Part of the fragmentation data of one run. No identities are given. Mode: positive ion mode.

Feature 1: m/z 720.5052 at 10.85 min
99.0800 [31] | 108.0882 [29] | 117.0897 [100] | 157.1243 [29] | 175.1335 [71]
186.1262 [28] | 233.1756 [67] | 389.2598 [28] | 438.2895 [38] | 481.2562 [27]
496.3309 [29] | 496.8337 [27] | 525.3487 [38] | 554.3737 [35] | 554.8777 [27]
583.8972 [27] | 597.3456 [28] | 679.4639 [30]

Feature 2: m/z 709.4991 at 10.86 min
87.0447 [58] | 115.0755 [63] | 117.0925 [100] | 157.1229 [50] | 175.1342 [84]
177.1126 [38] | 186.1273 [41] | 233.1756 [62] | 409.2689 [44] | 411.2553 [37]
447.2968 [48] | 467.3128 [67] | 496.3271 [42] | 505.3394 [47] | 525.3551 [60]
553.3220 [50] | 583.4118 [40] | 643.4152 [50]

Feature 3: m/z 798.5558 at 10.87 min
117.0920 [15] | 175.1344 [8] | 380.2511 [6] | 409.2683 [7] | 431.2826 [6]
438.2926 [10] | 447.2909 [6] | 467.3113 [9] | 496.3351 [7] | 518.3470 [6]
525.3582 [9] | 563.3824 [6] | 758.0148 [7] | 758.2571 [18] | 758.5142 [16]
758.7613 [10] | 795.5475 [7] | 798.5560 [100]

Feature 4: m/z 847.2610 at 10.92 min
99.0807 [5] | 108.0874 [5] | 115.0754 [5] | 117.0923 [13] | 157.1243 [7]
166.1291 [6] | 175.1333 [9] | 233.1765 [9] | 438.2896 [5] | 446.2902 [5]
475.3130 [5] | 496.3353 [5] | 504.3294 [6] | 525.3583 [5] | 533.3505 [5]
620.4121 [5] | 795.5554 [5] | 847.2535 [100]

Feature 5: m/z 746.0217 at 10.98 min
87.0449 [33] | 115.0752 [61] | 117.0933 [100] | 133.0867 [48] | 157.1241 [43]
175.1356 [54] | 233.1739 [46] | 291.2153 [31] | 446.2901 [42] | 461.3076 [31]
482.3246 [34] | 504.3291 [44] | 533.3538 [35] | 548.3603 [31] | 598.4034 [34]
700.4709 [33] | 743.5025 [66] | 743.7561 [52]

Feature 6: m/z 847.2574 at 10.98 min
99.0804 [5] | 115.0749 [5] | 117.0918 [7] | 157.1222 [6] | 175.1347 [9]
233.1750 [6] | 438.2894 [5] | 467.3109 [5] | 475.3075 [5] | 496.3351 [5]
504.3318 [5] | 505.3402 [4] | 562.8718 [4] | 563.3823 [4] | 679.4658 [5]
795.5543 [5] | 805.7977 [5] | 847.2534 [100]

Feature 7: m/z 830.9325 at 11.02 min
99.0815 [24] | 108.0870 [33] | 115.0766 [27] | 117.0921 [64] | 157.1249 [28]
175.1348 [65] | 233.1770 [48] | 291.2202 [22] | 447.2914 [29] | 453.2947 [30]
467.3165 [21] | 511.3395 [28] | 791.2852 [21] | 827.5588 [45] | 827.8042 [82]
828.0610 [100] | 828.3091 [57] | 828.5605 [35]

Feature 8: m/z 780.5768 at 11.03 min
117.0924 [56] | 175.1342 [43] | 380.2504 [53] | 409.2724 [79] | 409.7744 [43]
438.2918 [76] | 438.7939 [54] | 447.2976 [55] | 467.3137 [100] | 467.8141 [54]
496.3357 [72] | 496.8361 [53] | 505.3385 [42] | 525.3568 [67] | 525.8569 [45]
554.3757 [56] | 583.3989 [49] | 737.5112 [43]

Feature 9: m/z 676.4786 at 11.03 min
87.0448 [32] | 108.0876 [56] | 115.0785 [54] | 117.0926 [88] | 133.0884 [26]
157.1044 [29] | 157.1218 [37] | 175.1360 [100] | 233.1779 [49] | 291.2150 [25]
380.2510 [33] | 381.2412 [26] | 395.2554 [32] | 424.2759 [27] | 446.2906 [25]
475.3097 [34] | 496.3379 [24] | 540.3637 [24]

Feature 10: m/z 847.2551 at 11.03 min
99.0809 [6] | 117.0915 [8] | 175.1348 [7] | 233.1758 [5] | 446.2917 [5]
447.2983 [6] | 467.3105 [4] | 475.3146 [6] | 496.3343 [5] | 504.3301 [7]
533.3509 [5] | 562.3779 [5] | 563.3821 [4] | 591.3934 [5] | 679.4653 [4]
805.7941 [9] | 806.0414 [8] | 847.2546 [100]

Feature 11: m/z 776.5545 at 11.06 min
117.0920 [67] | 175.1348 [59] | 380.2498 [52] | 389.2557 [56] | 409.2718 [76]
438.2920 [80] | 447.2979 [67] | 467.3136 [100] | 467.8149 [45] | 496.3353 [89]
505.3398 [55] | 525.3571 [67] | 554.3770 [50] | 563.3825 [51] | 583.3989 [43]
621.4245 [45] | 679.4683 [55] | 737.5083 [46]

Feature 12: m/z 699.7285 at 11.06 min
117.0925 [13] | 175.1358 [8] | 389.2524 [9] | 409.2719 [6] | 438.2897 [11]
447.2845 [6] | 467.3159 [8] | 496.3328 [8] | 505.3315 [7] | 525.3574 [12]
554.3786 [6] | 554.8808 [6] | 563.3693 [8] | 583.3970 [6] | 612.4223 [7]
621.4269 [7] | 679.4637 [6] | 699.7249 [100]

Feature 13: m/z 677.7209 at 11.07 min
99.0813 [6] | 108.0867 [13] | 117.0909 [11] | 157.1233 [7] | 175.1349 [12]
233.1747 [6] | 409.2687 [7] | 438.2881 [7] | 467.3125 [7] | 496.3398 [7]
504.3347 [6] | 505.3406 [6] | 519.3389 [6] | 525.3519 [6] | 525.8612 [7]
563.3775 [7] | 621.4258 [6] | 677.7145 [100]

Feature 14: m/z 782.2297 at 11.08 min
117.0922 [69] | 175.1339 [60] | 380.2506 [61] | 389.2556 [54] | 409.2719 [87]
438.2924 [91] | 467.3127 [100] | 496.3355 [99] | 505.3404 [56] | 525.3559 [80]
554.3770 [74] | 563.3828 [53] | 621.4288 [52] | 679.4684 [61] | 737.5094 [69]
780.0240 [53] | 780.2785 [78] | 780.5281 [91]

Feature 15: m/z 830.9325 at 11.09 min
117.0911 [89] | 175.1346 [70] | 186.1264 [49] | 233.1777 [42] | 409.2688 [38]
467.3136 [40] | 496.3317 [44] | 511.3384 [50] | 525.3538 [43] | 540.3619 [45]
569.3816 [39] | 598.4046 [44] | 795.5505 [39] | 827.5586 [53] | 827.8058 [100]
828.0615 [98] | 828.3093 [69] | 828.5656 [40]

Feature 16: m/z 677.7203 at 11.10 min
108.0876 [5] | 115.0771 [8] | 117.0926 [17] | 175.1352 [13] | 233.1786 [6]
291.2231 [5] | 313.2002 [5] | 380.2495 [8] | 389.2551 [5] | 409.2714 [6]
432.2752 [5] | 438.2929 [7] | 447.3014 [7] | 496.3330 [7] | 504.3323 [5]
563.3733 [5] | 675.6466 [5] | 677.7147 [100]

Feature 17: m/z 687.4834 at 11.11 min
115.0764 [56] | 117.0922 [100] | 175.1348 [62] | 389.2574 [41] | 409.2749 [81]
431.2803 [51] | 438.2911 [76] | 447.2945 [43] | 467.3131 [69] | 483.3100 [55]
496.3381 [87] | 525.3564 [76] | 541.3533 [49] | 554.3796 [62] | 570.3722 [43]
583.4001 [43] | 621.4289 [45] | 628.4117 [43]

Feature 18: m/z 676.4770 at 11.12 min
108.0877 [81] | 117.0914 [96] | 133.0894 [48] | 157.1237 [78] | 175.1345 [100]
233.1754 [100] | 380.2519 [41] | 389.2568 [66] | 438.2914 [41] | 447.2993 [55]
467.3090 [66] | 467.8152 [43] | 489.3289 [43] | 490.3206 [61] | 496.8422 [41]
505.3370 [45] | 577.3834 [45] | 621.4316 [45]

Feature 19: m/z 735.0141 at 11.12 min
99.0811 [49] | 117.0911 [100] | 133.0874 [46] | 157.1227 [46] | 175.1363 [98]
233.1762 [45] | 410.2598 [40] | 417.2707 [71] | 465.2942 [39] | 468.3022 [44]
475.3088 [39] | 591.3994 [50] | 613.4164 [40] | 731.4891 [43] | 732.4922 [55]
732.7465 [89] | 732.9984 [50] | 733.2536 [59]

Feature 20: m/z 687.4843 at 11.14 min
117.0921 [93] | 175.1345 [74] | 389.2573 [61] | 396.2454 [54] | 409.2714 [66]
438.2946 [74] | 447.3006 [54] | 467.3155 [64] | 467.8148 [60] | 496.3366 [100]
496.8393 [57] | 505.3449 [55] | 525.3546 [67] | 554.3819 [80] | 570.3734 [60]
583.3902 [54] | 621.4236 [52] | 679.4707 [75]

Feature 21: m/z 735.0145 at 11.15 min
89.0602 [32] | 99.0816 [36] | 108.0878 [35] | 115.0771 [57] | 117.0921 [100]
157.1223 [38] | 175.1352 [89] | 233.1782 [33] | 410.2614 [39] | 417.2740 [33]
461.3022 [32] | 475.3119 [32] | 504.3351 [32] | 562.3801 [33] | 689.2195 [32]
699.7264 [29] | 732.4976 [29] | 732.7534 [31]

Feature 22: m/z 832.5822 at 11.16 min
117.0923 [6] | 175.1348 [5] | 233.1760 [4] | 424.2793 [4] | 453.2979 [5]
467.3150 [6] | 482.3192 [5] | 496.3383 [5] | 511.3415 [6] | 525.3565 [4]
540.3619 [4] | 569.3864 [5] | 783.5482 [7] | 783.8833 [6] | 794.7891 [6]
795.0410 [4] | 795.5553 [5] | 832.5806 [100]

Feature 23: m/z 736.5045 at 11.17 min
115.0770 [5] | 117.0929 [10] | 133.0866 [5] | 175.1344 [7] | 233.1774 [7]
453.2954 [5] | 482.3233 [5] | 490.3183 [5] | 497.3245 [5] | 511.3453 [5]
563.3719 [5] | 569.3835 [5] | 599.5141 [10] | 613.4111 [6] | 679.4443 [6]
699.4719 [10] | 699.7287 [7] | 736.5018 [100]

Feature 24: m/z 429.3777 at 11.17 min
149.0987 [10] | 163.1151 [10] | 164.0841 [13] | 165.0922 [100] | 166.0981 [10]
175.1158 [5] | 177.0944 [13] | 177.1288 [7] | 191.1101 [9] | 201.1224 [4]
205.1246 [14] | 219.1381 [8] | 233.1559 [8] | 427.3514 [5] | 429.3802 [16]

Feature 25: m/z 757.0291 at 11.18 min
99.0816 [83] | 115.0787 [47] | 117.0923 [100] | 157.1247 [50] | 175.1353 [95]
233.1773 [56] | 409.2753 [58] | 438.2949 [82] | 447.2916 [46] | 467.3161 [86]
467.8128 [44] | 496.3372 [54] | 525.2972 [40] | 525.3560 [79] | 547.3730 [43]
554.3762 [64] | 564.3525 [61] | 641.3787 [45]

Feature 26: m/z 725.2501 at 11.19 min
108.0859 [6] | 117.0926 [10] | 133.0882 [5] | 157.1226 [5] | 175.1355 [5]
233.1766 [5] | 403.2526 [5] | 410.2628 [5] | 468.3066 [5] | 504.3390 [5]
688.4756 [6] | 688.7266 [9] | 721.7451 [12] | 721.9940 [13] | 722.2575 [7]
722.4849 [10] | 722.6808 [7] | 725.2457 [100]

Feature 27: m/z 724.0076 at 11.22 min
99.0826 [54] | 115.0766 [56] | 117.0927 [74] | 157.1244 [42] | 175.1350 [50]
233.1776 [56] | 446.2922 [51] | 475.3117 [39] | 490.3148 [43] | 490.8257 [42]
555.3741 [44] | 577.3817 [38] | 606.4090 [38] | 620.4143 [41] | 721.4971 [49]
721.7402 [100] | 721.9874 [68] | 722.4818 [71]

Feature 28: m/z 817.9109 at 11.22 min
99.0824 [6] | 117.0923 [14] | 157.1240 [5] | 175.1346 [14] | 186.1260 [5]
233.1766 [7] | 431.2872 [6] | 438.2936 [5] | 460.3054 [6] | 467.3165 [5]
489.3295 [5] | 496.3405 [6] | 505.3391 [5] | 518.3534 [7] | 525.3603 [5]
547.8739 [5] | 780.5399 [6] | 817.9071 [100]

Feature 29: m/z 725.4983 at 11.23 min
117.0893 [12] | 133.0878 [6] | 157.1247 [6] | 175.1353 [8] | 233.1776 [6]
461.2946 [6] | 475.3102 [10] | 490.3146 [7] | 504.3341 [8] | 526.3496 [6]
540.3619 [8] | 562.3726 [6] | 688.4758 [8] | 688.7184 [9] | 688.9709 [9]
721.9953 [6] | 722.4775 [9] | 725.4952 [100]

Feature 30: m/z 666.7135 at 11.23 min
108.0889 [5] | 117.0922 [12] | 175.1346 [9] | 291.2185 [4] | 409.2695 [5]
410.2683 [5] | 429.2839 [5] | 438.2939 [5] | 447.3004 [7] | 467.3128 [7]
468.3018 [5] | 505.3441 [5] | 507.3188 [4] | 525.3557 [6] | 554.3742 [6]
612.4224 [5] | 613.4158 [5] | 666.7087 [100]

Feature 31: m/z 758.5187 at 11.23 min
117.0919 [15] | 175.1349 [12] | 409.2740 [12] | 438.2966 [12] | 467.3149 [10]
467.8188 [9] | 489.3318 [8] | 496.3396 [10] | 496.8411 [12] | 525.3593 [8]
554.3770 [13] | 583.4031 [11] | 583.8974 [8] | 622.4002 [9] | 699.4226 [8]
714.2377 [9] | 714.4927 [8] | 758.5172 [100]

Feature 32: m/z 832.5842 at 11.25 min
117.0925 [5] | 175.1359 [4] | 186.1263 [4] | 424.2776 [4] | 453.3012 [4]
467.3123 [4] | 482.3212 [5] | 496.3370 [4] | 511.3407 [4] | 540.3657 [5]
569.3840 [5] | 783.5481 [4] | 794.5375 [6] | 794.7897 [7] | 795.0402 [6]
795.2886 [4] | 795.5485 [6] | 832.5829 [100]

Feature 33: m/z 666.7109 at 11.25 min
117.0934 [6] | 157.1226 [5] | 175.1365 [7] | 186.1264 [6] | 233.1801 [4]
380.2482 [5] | 389.2563 [5] | 409.2728 [6] | 429.2874 [6] | 438.2932 [7]
439.2843 [5] | 447.2936 [5] | 467.3195 [5] | 496.3306 [5] | 505.3430 [6]
525.3636 [6] | 583.4004 [5] | 666.7084 [100]

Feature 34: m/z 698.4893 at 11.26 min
117.0928 [76] | 280.2675 [52] | 349.1844 [58] | 389.2449 [57] | 409.2751 [93]
418.2569 [52] | 438.2998 [69] | 447.2974 [70] | 467.3144 [81] | 496.3351 [58]
496.8356 [55] | 525.3578 [100] | 554.3809 [66] | 563.3683 [51] | 583.4014 [70]
650.4372 [58] | 678.6445 [51] | 679.4684 [67]

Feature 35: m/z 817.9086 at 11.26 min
117.0923 [9] | 157.1252 [5] | 175.1351 [7] | 233.1775 [4] | 380.2514 [4]
409.2701 [6] | 438.2934 [6] | 460.3060 [5] | 467.3162 [7] | 489.3292 [4]
496.3361 [6] | 505.3474 [5] | 518.3486 [5] | 525.3584 [5] | 547.3702 [5]
679.4724 [5] | 737.5134 [5] | 817.9061 [100]

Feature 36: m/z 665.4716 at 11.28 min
117.0901 [86] | 175.1350 [100] | 380.2520 [66] | 381.2384 [61] | 438.2915 [74]
439.2844 [58] | 467.3221 [59] | 468.3052 [62] | 496.3391 [71] | 496.8388 [62]
497.3265 [68] | 505.3446 [62] | 525.3573 [99] | 554.3858 [100] | 555.3719 [83]
563.3895 [58] | 583.3998 [67] | 621.4235 [61]

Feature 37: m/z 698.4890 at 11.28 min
117.0925 [51] | 175.1338 [43] | 380.2596 [54] | 409.2676 [48] | 409.7762 [40]
438.2945 [62] | 447.2844 [53] | 496.3340 [58] | 525.3589 [56] | 534.3501 [43]
554.3802 [48] | 583.3943 [45] | 621.4064 [53] | 678.6475 [100] | 679.4691 [77]
679.6527 [44] | 696.0663 [63] | 696.6661 [51]

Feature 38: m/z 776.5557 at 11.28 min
117.0923 [69] | 175.1350 [59] | 186.1279 [53] | 380.2522 [73] | 389.2568 [58]
409.2736 [72] | 438.2949 [92] | 447.3000 [72] | 467.3154 [100] | 496.3368 [74]
505.3432 [68] | 525.3574 [78] | 554.3785 [58] | 679.4710 [47] | 736.0027 [64]
736.2523 [90] | 736.5021 [76] | 737.5126 [56]

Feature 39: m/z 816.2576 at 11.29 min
117.0919 [100] | 157.1239 [55] | 175.1358 [81] | 233.1771 [55] | 402.2642 [45]
431.2870 [56] | 438.2927 [54] | 460.3069 [50] | 467.3137 [59] | 489.3292 [58]
489.8328 [64] | 496.3393 [46] | 518.3488 [70] | 525.3598 [48] | 547.3708 [60]
605.4170 [47] | 621.4296 [58] | 795.5590 [48]

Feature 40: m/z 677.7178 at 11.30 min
117.0917 [5] | 175.1345 [4] | 409.2723 [8] | 438.2963 [5] | 438.7965 [4]
447.2988 [4] | 461.2971 [5] | 467.3147 [5] | 496.3379 [6] | 519.3436 [5]
525.3566 [7] | 548.3650 [6] | 554.3826 [5] | 583.4028 [6] | 606.4062 [7]
606.9041 [4] | 635.4268 [5] | 677.7162 [100]

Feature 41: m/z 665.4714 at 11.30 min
117.0927 [92] | 157.1232 [61] | 175.1328 [68] | 352.2140 [53] | 380.2481 [66]
389.2602 [63] | 409.2715 [74] | 439.2864 [100] | 447.3014 [57] | 453.3038 [53]
467.3162 [76] | 468.3008 [60] | 496.3352 [94] | 497.3325 [88] | 505.3410 [63]
525.3619 [59] | 526.3533 [89] | 642.4442 [55]

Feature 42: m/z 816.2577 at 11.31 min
117.0925 [100] | 157.1239 [58] | 175.1352 [66] | 233.1777 [67] | 389.2523 [46]
402.2641 [59] | 409.2742 [48] | 431.2853 [67] | 438.2946 [58] | 460.3086 [65]
467.3166 [54] | 489.3293 [73] | 518.3506 [77] | 525.3600 [73] | 547.3708 [65]
605.4147 [49] | 773.0294 [52] | 795.5569 [52]

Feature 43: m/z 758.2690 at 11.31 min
117.0927 [15] | 175.1339 [8] | 233.1788 [7] | 380.2568 [7] | 409.2751 [9]
409.7767 [7] | 438.2931 [10] | 467.3149 [10] | 467.8177 [8] | 496.3341 [7]
525.3554 [10] | 554.3822 [16] | 583.3998 [10] | 612.4304 [7] | 709.9673 [7]
714.2359 [14] | 714.4908 [15] | 758.2676 [100]

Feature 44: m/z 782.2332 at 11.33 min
117.0927 [82] | 175.1365 [66] | 186.1259 [48] | 380.2509 [71] | 389.2566 [48]
409.2720 [52] | 438.2921 [89] | 438.7924 [50] | 447.2978 [59] | 467.3158 [83]
496.3427 [67] | 525.3587 [67] | 554.3812 [67] | 583.4019 [66] | 737.5139 [48]
780.0299 [58] | 780.2783 [100] | 780.5315 [84]

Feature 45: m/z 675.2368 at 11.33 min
117.0932 [60] | 409.2741 [56] | 438.2943 [76] | 447.2993 [54] | 461.3034 [49]
467.3183 [100] | 490.3215 [68] | 496.3380 [51] | 496.8414 [46] | 519.3419 [46]
525.3593 [83] | 548.3586 [62] | 548.8601 [44] | 554.3798 [72] | 577.3803 [48]
612.4217 [62] | 635.4257 [57] | 641.4445 [46]

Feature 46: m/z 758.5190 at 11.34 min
117.0932 [7] | 175.1338 [9] | 186.1281 [8] | 380.2498 [7] | 438.2924 [11]
467.3179 [13] | 496.3384 [11] | 525.8594 [7] | 554.3790 [7] | 583.4047 [7]
583.9043 [7] | 612.4220 [8] | 622.4032 [10] | 713.9888 [9] | 714.2398 [12]
714.4904 [13] | 714.7415 [8] | 758.5193 [100]

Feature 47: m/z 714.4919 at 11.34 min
115.0763 [6] | 117.0924 [13] | 175.1367 [8] | 417.2708 [6] | 475.3159 [6]
490.3201 [6] | 519.3396 [5] | 526.3422 [6] | 540.8645 [6] | 620.4218 [5]
677.4667 [8] | 677.7178 [7] | 693.4662 [6] | 710.9915 [8] | 711.2339 [6]
711.4925 [6] | 711.8270 [6] | 714.4888 [100]

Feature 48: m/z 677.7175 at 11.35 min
117.0917 [4] | 313.2035 [4] | 380.2530 [5] | 409.2744 [7] | 432.2786 [5]
438.2948 [8] | 447.3020 [5] | 467.3164 [7] | 467.8187 [4] | 496.3380 [7]
496.8391 [4] | 519.3405 [5] | 525.3586 [7] | 548.3657 [4] | 554.3784 [4]
583.4031 [5] | 606.4036 [4] | 677.7170 [100]

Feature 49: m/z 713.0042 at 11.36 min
99.0815 [62] | 115.0781 [40] | 117.0930 [96] | 133.0900 [46] | 157.1233 [51]
175.1352 [85] | 410.2622 [43] | 438.2932 [45] | 446.2944 [48] | 475.3109 [42]
497.3284 [44] | 511.3428 [52] | 591.3932 [41] | 671.4571 [42] | 710.4830 [58]
710.7405 [100] | 710.9885 [95] | 711.2365 [73]

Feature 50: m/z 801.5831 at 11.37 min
117.0927 [77] | 175.1344 [67] | 186.1264 [65] | 380.2493 [59] | 409.2737 [68]
438.2935 [82] | 447.3048 [56] | 467.3171 [100] | 496.3396 [82] | 525.3562 [74]
554.3794 [57] | 621.4285 [61] | 679.4694 [60] | 737.5151 [71] | 758.0186 [58]
758.2711 [93] | 758.5209 [69] | 758.7698 [56]

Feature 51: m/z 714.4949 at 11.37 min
87.0465 [6] | 99.0818 [6] | 108.0879 [6] | 117.0926 [9] | 175.1368 [7]
461.3004 [6] | 468.3054 [7] | 468.8086 [5] | 504.3382 [7] | 555.3701 [6]
562.3779 [6] | 613.4129 [6] | 635.4213 [6] | 677.7225 [6] | 678.4580 [5]
709.4897 [6] | 710.9861 [6] | 714.4913 [100]

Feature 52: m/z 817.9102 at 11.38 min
117.0928 [6] | 373.2457 [4] | 402.2648 [4] | 409.2738 [5] | 431.2883 [6]
438.2948 [6] | 460.3080 [6] | 467.3166 [6] | 489.3284 [6] | 496.3376 [7]
518.3525 [4] | 525.3613 [6] | 547.3748 [4] | 554.3815 [4] | 576.3958 [4]
583.4019 [4] | 795.5632 [4] | 817.9094 [100]

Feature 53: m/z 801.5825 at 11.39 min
117.0930 [85] | 157.1237 [52] | 175.1358 [61] | 389.2567 [50] | 409.2743 [59]
438.2938 [88] | 447.3021 [76] | 467.3167 [94] | 467.8185 [47] | 496.3387 [100]
525.3593 [63] | 554.3787 [74] | 583.4036 [51] | 621.4254 [47] | 679.4721 [49]
758.2672 [64] | 758.5226 [63] | 795.5612 [62]

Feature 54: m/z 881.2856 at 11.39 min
99.0813 [4] | 117.0919 [5] | 157.1242 [5] | 175.1360 [5] | 233.1774 [4]
381.2429 [4] | 409.2728 [4] | 410.2641 [3] | 438.2943 [4] | 439.2873 [4]
467.3167 [5] | 468.3075 [4] | 496.3349 [4] | 497.3299 [4] | 526.3520 [5]
555.3724 [5] | 613.4135 [4] | 881.2842 [100]

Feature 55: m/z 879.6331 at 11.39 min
99.0809 [50] | 117.0925 [100] | 157.1241 [79] | 175.1361 [80] | 186.1266 [60]
233.1788 [52] | 410.2633 [49] | 439.2848 [64] | 467.3181 [72] | 496.3385 [69]
497.3293 [71] | 525.3578 [73] | 526.3522 [79] | 555.3708 [56] | 584.3913 [58]
584.8940 [54] | 642.4332 [51] | 795.5498 [55]

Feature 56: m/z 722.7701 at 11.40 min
115.0775 [61] | 117.0912 [88] | 157.1239 [59] | 175.1350 [72] | 177.1153 [56]
233.1811 [56] | 438.2975 [76] | 446.2921 [57] | 467.3214 [57] | 475.3137 [72]
496.3408 [100] | 511.3364 [62] | 554.3830 [61] | 657.4448 [56] | 677.7185 [95]
677.9688 [88] | 678.2227 [58] | 679.4626 [57]

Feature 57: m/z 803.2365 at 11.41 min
117.0929 [8] | 175.1356 [8] | 389.2589 [6] | 409.2740 [8] | 438.2935 [11]
438.7956 [6] | 447.3001 [7] | 467.3164 [11] | 496.3394 [10] | 496.8397 [5]
505.3435 [6] | 525.3599 [8] | 554.3816 [7] | 583.4026 [6] | 679.4700 [6]
737.5179 [6] | 795.5570 [7] | 803.2337 [100]

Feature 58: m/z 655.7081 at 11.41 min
87.0468 [5] | 108.0873 [5] | 115.0783 [5] | 137.1086 [4] | 175.1336 [5]
409.2700 [7] | 447.2989 [7] | 467.3137 [8] | 475.3089 [4] | 504.3340 [6]
521.3399 [4] | 525.3641 [6] | 554.3721 [8] | 563.3865 [9] | 583.4105 [4]
613.4230 [5] | 620.4247 [4] | 655.7044 [100]

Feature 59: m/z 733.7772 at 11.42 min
117.0926 [92] | 175.1361 [62] | 380.2509 [73] | 409.2742 [96] | 438.2953 [98]
438.7959 [73] | 447.3007 [75] | 451.2877 [64] | 467.3159 [92] | 496.3354 [87]
525.3620 [95] | 525.8615 [80] | 554.3831 [76] | 583.4020 [100] | 583.9008 [65]
612.4291 [62] | 641.4401 [67] | 727.4599 [75]

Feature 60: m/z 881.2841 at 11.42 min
99.0817 [4] | 117.0931 [4] | 175.1358 [5] | 186.1279 [4] | 410.2615 [4]
438.2942 [4] | 439.2841 [4] | 467.3142 [4] | 468.3105 [4] | 496.3376 [4]
497.3246 [3] | 525.3545 [3] | 526.3501 [3] | 555.3679 [3] | 584.3922 [3]
613.4114 [4] | 671.4609 [3] | 881.2839 [100]

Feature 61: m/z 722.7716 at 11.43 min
117.0917 [92] | 157.1261 [56] | 175.1361 [95] | 382.2318 [53] | 393.2143 [57]
438.2958 [84] | 460.3098 [60] | 467.3144 [100] | 496.3346 [100] | 518.3513 [58]
525.3597 [54] | 554.3811 [81] | 556.3663 [66] | 563.3698 [64] | 576.3950 [54]
614.4069 [73] | 677.4664 [52] | 677.9639 [55]

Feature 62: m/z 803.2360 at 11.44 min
117.0932 [6] | 175.1350 [6] | 409.2747 [9] | 438.2956 [10] | 447.3003 [6]
467.3163 [12] | 467.8192 [7] | 496.3376 [9] | 496.8410 [6] | 505.3437 [5]
525.3600 [10] | 525.8639 [5] | 554.3817 [7] | 583.4025 [5] | 612.4256 [5]
737.5154 [6] | 795.5574 [6] | 803.2343 [100]

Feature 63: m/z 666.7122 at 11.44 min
117.0925 [5] | 175.1375 [4] | 380.2505 [4] | 409.2744 [6] | 438.2904 [6]
439.2881 [4] | 447.3010 [5] | 467.3165 [5] | 468.3100 [5] | 496.3404 [5]
496.8411 [4] | 497.3312 [6] | 525.3559 [5] | 526.3534 [5] | 554.3816 [6]
555.3785 [4] | 584.3935 [6] | 666.7114 [100]

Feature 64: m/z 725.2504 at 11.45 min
117.0933 [5] | 409.2744 [5] | 431.2872 [3] | 438.2996 [5] | 447.2950 [3]
467.3189 [7] | 489.3336 [3] | 496.3375 [5] | 498.3200 [3] | 505.3385 [3]
525.3630 [6] | 554.3834 [7] | 554.8871 [3] | 563.3785 [3] | 583.3998 [4]
621.4270 [3] | 679.4635 [4] | 725.2484 [100]

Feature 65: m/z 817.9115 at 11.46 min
117.0926 [4] | 380.2516 [4] | 409.2756 [4] | 431.2896 [5] | 438.2964 [5]
460.3096 [6] | 467.3173 [5] | 489.3311 [6] | 496.3392 [5] | 518.3529 [4]
518.8560 [4] | 525.3589 [3] | 525.8649 [4] | 547.3710 [5] | 554.3802 [4]
576.3948 [5] | 583.4034 [4] | 817.9106 [100]

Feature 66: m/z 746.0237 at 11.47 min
117.0930 [75] | 175.1371 [70] | 409.2712 [79] | 438.2968 [100] | 447.3033 [65]
467.3130 [78] | 496.3438 [75] | 496.8451 [62] | 505.3398 [55] | 525.3603 [99]
554.3818 [66] | 583.4022 [83] | 612.4254 [59] | 655.3976 [70] | 658.4302 [67]
702.9810 [54] | 703.2390 [84] | 703.4938 [65]

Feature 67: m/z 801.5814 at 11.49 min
117.0922 [51] | 380.2527 [50] | 409.2743 [61] | 438.2949 [87] | 447.3027 [52]
467.3163 [100] | 467.8204 [53] | 496.3394 [96] | 505.3453 [51] | 525.3610 [82]
525.8613 [47] | 554.3826 [66] | 554.8816 [44] | 583.4041 [66] | 612.4223 [45]
679.4727 [55] | 737.5134 [56] | 795.5604 [59]

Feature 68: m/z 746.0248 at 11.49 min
117.0924 [91] | 175.1353 [55] | 380.2523 [56] | 409.2738 [77] | 438.2986 [100]
447.2982 [57] | 467.3173 [98] | 496.3370 [62] | 525.3594 [62] | 525.8625 [55]
554.3877 [52] | 554.8856 [51] | 583.4038 [55] | 583.9067 [60] | 612.4247 [56]
703.2321 [70] | 703.4893 [50] | 737.5134 [62]

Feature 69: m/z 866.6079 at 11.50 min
117.0937 [5] | 157.1247 [5] | 175.1362 [5] | 233.1791 [5] | 438.2956 [4]
467.3192 [4] | 475.3166 [5] | 496.3400 [5] | 562.3760 [4] | 591.4017 [5]
817.5755 [5] | 817.9114 [7] | 864.0891 [4] | 864.3350 [7] | 864.5902 [9]
864.8389 [7] | 865.0862 [5] | 866.6089 [100]

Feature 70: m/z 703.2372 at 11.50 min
175.1360 [8] | 233.1768 [6] | 366.2368 [5] | 417.2629 [5] | 431.2915 [5]
446.2939 [11] | 467.3209 [5] | 468.3036 [5] | 475.3133 [7] | 482.8251 [5]
497.3271 [5] | 511.3428 [7] | 591.3991 [8] | 598.4031 [5] | 620.4296 [5]
699.9789 [7] | 700.4916 [5] | 703.2350 [100]

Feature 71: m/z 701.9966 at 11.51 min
117.0907 [85] | 133.0903 [44] | 175.1339 [46] | 233.1765 [45] | 395.2579 [44]
410.2563 [46] | 424.2773 [42] | 468.3080 [61] | 475.3129 [43] | 496.3410 [44]
526.3502 [45] | 562.3889 [40] | 591.4040 [51] | 620.4203 [41] | 699.4767 [76]
699.7328 [100] | 699.9850 [60] | 700.4734 [53]

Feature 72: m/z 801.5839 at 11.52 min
117.0929 [44] | 380.2536 [46] | 409.2751 [73] | 409.7774 [38] | 438.2956 [79]
447.3008 [49] | 467.3189 [100] | 467.8194 [47] | 496.3383 [95] | 496.8409 [48]
505.3432 [38] | 525.3612 [85] | 554.3824 [64] | 583.4039 [44] | 621.4293 [37]
679.4762 [46] | 737.5168 [52] | 795.5622 [47]

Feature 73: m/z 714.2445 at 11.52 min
117.0916 [4] | 157.1248 [3] | 175.1366 [5] | 186.1279 [3] | 389.2503 [3]
409.2737 [3] | 446.2905 [3] | 447.2933 [3] | 467.3138 [4] | 489.3264 [3]
496.3399 [3] | 504.3405 [4] | 519.3409 [4] | 525.3615 [3] | 583.4070 [3]
650.4335 [4] | 679.4738 [4] | 714.2427 [100]

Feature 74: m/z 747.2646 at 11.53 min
117.0915 [11] | 175.1369 [7] | 380.2525 [9] | 409.2748 [8] | 438.2944 [7]
447.3010 [7] | 467.3183 [8] | 467.8210 [9] | 496.3400 [12] | 525.3600 [14]
525.8632 [8] | 554.3836 [9] | 583.4052 [8] | 687.4477 [7] | 702.9879 [7]
703.2346 [11] | 703.4904 [9] | 747.2620 [100]

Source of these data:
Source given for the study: food metagenome
Instrument: maXis
Method: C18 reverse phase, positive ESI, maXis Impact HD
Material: food
Extract: ethanol-water
Title: GFOP - Food - Plate1-26;28
Keywords: Food, Global FoodOmics, GFOP, Beverage
